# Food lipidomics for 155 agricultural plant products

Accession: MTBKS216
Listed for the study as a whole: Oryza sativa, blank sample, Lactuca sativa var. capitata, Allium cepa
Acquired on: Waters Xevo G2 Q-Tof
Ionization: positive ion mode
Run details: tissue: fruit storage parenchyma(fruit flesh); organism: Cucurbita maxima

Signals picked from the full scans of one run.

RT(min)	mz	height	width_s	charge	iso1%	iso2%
10.48	693.445	3.1e2	2	-	-	-
10.48	427.381	4.4e2	3	-	-	-
10.48	129.099	3.1e2	2	-	-	-
10.49	988.826	3.9e2	2	1	29	-
10.49	207.159	2.9e2	6	-	-	-
10.50	989.911	6.5e2	2	-	-	-
10.50	689.482	3.7e2	2	-	-	-
10.50	786.594	3.7e2	2	-	-	-
10.50	171.147	2.9e2	5	-	-	-
10.51	1016.947	8.6e2	1	-	-	-
10.51	688.470	1.0e3	3	-	-	-
10.52	976.923	1.3e3	1	1	32	-
10.52	950.903	6.8e2	3	-	-	-
10.52	980.857	5.6e2	3	-	-	-
10.52	1105.918	5.2e2	5	-	-	-
10.52	690.513	5.0e2	4	1	52	-
10.52	169.131	3.9e2	4	-	-	-
10.52	1017.951	3.0e2	2	-	-	-
10.53	949.880	6.9e2	2	-	-	-
10.53	818.696	2.9e2	1	-	-	-
10.53	760.577	2.9e2	3	-	-	-
10.53	949.911	8.6e2	2	1	29	-
10.54	1105.939	9.6e2	2	-	-	-
10.54	188.958	9.7e2	4	-	-	-
10.54	171.150	5.0e2	2	-	-	-
10.54	689.509	4.5e2	3	-	-	-
10.55	1015.927	8.6e2	4	-	-	-
10.55	786.590	8.2e2	3	-	-	-
10.55	573.484	3.3e2	1	-	-	-
10.55	712.476	2.9e2	2	-	-	-
10.55	761.622	4.7e2	6	-	-	-
10.55	1252.173	3.0e2	3	-	-	-
10.55	129.103	3.8e2	3	-	-	-
10.55	713.496	3.2e2	2	-	-	-
10.56	279.155	4.4e2	2	-	-	-
10.56	1106.930	3.7e2	1	-	-	-
10.56	149.930	9.8e2	12	-	-	-
10.57	979.834	3.9e2	1	-	-	-
10.57	219.173	3.9e2	1	-	-	-
10.58	573.486	3.3e2	3	-	-	-
10.58	188.954	5.9e2	3	-	-	-
10.58	688.474	5.7e2	4	-	-	-
10.58	1033.868	4.0e2	3	-	-	-
10.58	979.868	3.2e2	3	-	-	-
10.58	207.156	3.1e2	2	-	-	-
10.59	338.339	6.7e2	3	-	-	-
10.59	170.129	1.2e3	20	-	-	-
10.59	147.923	3.4e2	2	-	-	-
10.59	989.851	3.0e2	2	-	-	-
10.60	149.022	1.1e3	10	-	-	-
10.60	190.958	1.0e3	10	-	-	-
10.60	1106.949	4.4e2	2	-	-	-
10.60	691.505	3.6e2	4	-	-	-
10.61	976.936	7.4e2	2	-	-	-
10.61	876.807	3.4e2	2	-	-	-
10.61	790.647	4.8e2	2	-	-	-
10.62	279.154	4.2e2	2	-	-	-
10.62	1251.163	4.1e2	2	-	-	-
10.62	902.816	4.0e2	3	-	-	-
10.62	573.478	2.8e2	4	-	-	-
10.63	130.045	3.7e2	2	-	-	-
10.63	1252.133	3.6e2	2	-	-	-
10.64	171.146	3.3e2	2	-	-	-
10.64	761.630	4.6e2	3	-	-	-
10.64	695.472	3.3e2	4	-	-	-
10.65	129.102	4.9e2	3	-	-	-
10.65	691.522	5.6e2	1	-	-	-
10.65	1253.159	3.4e2	2	-	-	-
10.66	936.896	4.3e2	3	-	-	-
10.66	1000.924	9.3e2	5	-	-	-
10.67	761.620	4.8e2	1	-	-	-
10.67	692.523	3.1e2	4	-	-	-
10.67	689.503	3.5e2	5	-	-	-
10.68	1001.932	8.5e2	4	-	-	-
10.68	1252.159	5.9e2	6	-	-	-
10.68	171.131	4.0e2	1	-	-	-
10.68	188.957	1.1e3	6	-	-	-
10.69	170.124	1.1e3	3	-	-	-
10.69	139.121	3.2e2	2	-	-	-
10.69	1127.104	2.9e2	2	-	-	-
10.69	190.953	7.1e2	2	-	-	-
10.69	690.521	7.1e2	3	-	-	-
10.69	715.510	4.9e2	2	1	54	-
10.69	1251.125	3.5e2	5	-	-	-
10.69	693.439	3.2e2	2	-	-	-
10.70	713.499	2.9e2	2	-	-	-
10.70	170.128	1.1e3	13	-	-	-
10.70	936.884	4.7e2	3	-	-	-
10.70	129.099	4.2e2	3	-	-	-
10.71	199.167	5.6e2	1	-	-	-
10.71	207.160	3.6e2	3	-	-	-
10.71	716.526	3.6e2	2	-	-	-
10.71	761.602	3.4e2	3	-	-	-
10.72	171.150	3.5e2	2	-	-	-
10.72	710.487	6.1e2	2	1	49	71
10.72	789.610	4.5e2	2	-	-	-
10.73	1128.070	5.1e2	2	-	-	-
10.73	169.128	4.2e2	3	-	-	-
10.73	964.928	8.5e2	6	-	-	-
10.73	690.503	8.2e2	7	-	-	-
10.73	1033.862	3.4e2	2	-	-	-
10.74	139.117	6.4e2	1	-	-	-
10.74	573.487	4.3e2	2	-	-	-
10.74	978.865	3.0e2	3	-	-	-
10.74	979.865	5.2e2	2	-	-	-
10.74	241.199	4.6e2	6	-	-	-
10.74	713.485	3.6e2	2	-	-	-
10.74	1033.835	3.0e2	3	-	-	-
10.75	171.147	4.0e2	2	-	-	-
10.75	1251.137	3.3e2	2	-	-	-
10.75	1127.052	3.2e2	3	-	-	-
10.75	1252.110	2.8e2	4	-	-	-
10.75	129.103	5.1e2	2	-	-	-
10.75	392.282	4.1e2	5	-	-	-
10.77	1251.159	6.7e2	2	1	69	-
10.78	190.957	9.2e2	10	-	-	-
10.78	690.517	6.6e2	2	-	-	-
10.78	279.153	5.4e2	4	-	-	-
10.78	993.877	4.2e2	2	-	-	-
10.78	714.512	3.5e2	2	-	-	-
10.78	1030.973	7.8e2	2	-	-	-
10.78	149.929	1.3e3	6	-	-	-
10.78	241.200	4.0e2	3	-	-	-
10.78	695.448	3.6e2	1	-	-	-
10.79	149.015	4.6e2	3	-	-	-
10.79	1029.943	9.1e2	4	-	-	-
10.79	1128.070	5.0e2	2	-	-	-
10.79	991.918	4.1e2	3	-	-	-
10.79	125.106	3.2e2	2	-	-	-
10.79	994.908	3.1e2	2	-	-	-
10.80	710.467	6.0e2	2	1	33	-
10.80	1009.847	4.7e2	3	-	-	-
10.81	671.465	3.0e2	2	-	-	-
10.81	991.954	5.0e2	2	-	-	-
10.81	689.497	4.5e2	4	-	-	-
10.82	279.158	4.2e2	3	-	-	-
10.82	1251.152	3.9e2	2	-	-	-
10.82	392.288	5.2e2	6	-	-	-
10.82	171.149	3.6e2	3	-	-	-
10.82	167.035	5.4e2	3	-	-	-
10.82	338.338	4.0e2	2	-	-	-
10.82	760.573	3.1e2	4	-	-	-
10.83	712.484	6.1e2	1	-	-	-
10.83	241.191	3.3e2	2	-	-	-
10.83	199.171	2.9e2	3	-	-	-
10.84	692.515	4.2e2	2	-	-	-
10.84	991.935	3.2e2	2	-	-	-
10.85	693.431	3.9e2	2	-	-	-
10.85	1252.147	4.8e2	2	-	-	-
10.86	902.819	3.3e2	2	-	-	-
10.87	1161.116	4.1e2	1	-	-	-
10.87	167.032	5.2e2	2	-	-	-
10.87	279.159	5.0e2	3	-	-	-
10.87	712.493	3.3e2	3	-	-	-
10.87	171.150	3.2e2	5	-	-	-
10.87	671.460	3.1e2	2	-	-	-
10.87	129.102	4.1e2	4	-	-	-
10.89	1162.097	3.0e2	2	-	-	-
10.90	1015.950	3.7e2	4	-	-	-
10.90	111.092	3.8e2	2	-	-	-
10.90	950.916	3.2e2	3	-	-	-
10.91	188.955	8.3e2	3	-	-	-
10.91	710.474	3.0e2	2	-	-	-
10.91	760.565	2.9e2	3	-	-	-
10.92	688.492	7.6e2	4	-	-	-
10.92	693.444	5.6e2	1	-	-	-
10.92	914.863	3.4e2	2	1	58	-
10.92	1014.941	4.1e2	4	-	-	-
10.93	710.464	3.8e2	4	-	-	-
10.93	1014.959	5.6e2	3	-	-	-
10.94	690.517	7.0e2	3	-	-	-
10.94	190.954	7.0e2	2	-	-	-
10.94	1162.107	3.4e2	2	-	-	-
10.94	976.901	2.9e2	2	-	-	-
10.94	392.286	4.3e2	3	-	-	-
10.96	167.036	4.7e2	3	-	-	-
10.96	338.341	4.4e2	8	-	-	-
10.97	690.506	5.8e2	5	-	-	-
10.97	207.154	4.7e2	3	-	-	-
10.97	689.484	5.9e2	2	-	-	-
10.97	902.821	3.5e2	3	-	-	-
10.97	691.515	5.3e2	1	-	-	-
10.97	693.443	5.2e2	2	-	-	-
10.98	977.937	5.5e2	4	-	-	-
10.98	714.502	4.5e2	3	-	-	-
10.98	715.502	3.6e2	2	-	-	-
10.98	147.935	9.6e2	4	-	-	-
10.98	392.280	3.4e2	3	-	-	-
10.99	147.931	1.2e3	15	-	-	-
10.99	129.101	6.5e2	1	-	-	-
10.99	219.166	5.5e2	2	-	-	-
10.99	977.922	5.5e2	4	-	-	-
10.99	279.158	4.0e2	2	-	-	-
10.99	392.289	3.3e2	2	-	-	-
10.99	338.331	4.3e2	2	-	-	-
10.99	429.366	3.2e2	2	-	-	-
11.00	188.958	1.0e3	5	-	-	-
11.00	1015.978	3.5e2	2	-	-	-
11.00	976.935	1.0e3	2	-	-	-
11.00	712.494	5.5e2	5	-	-	-
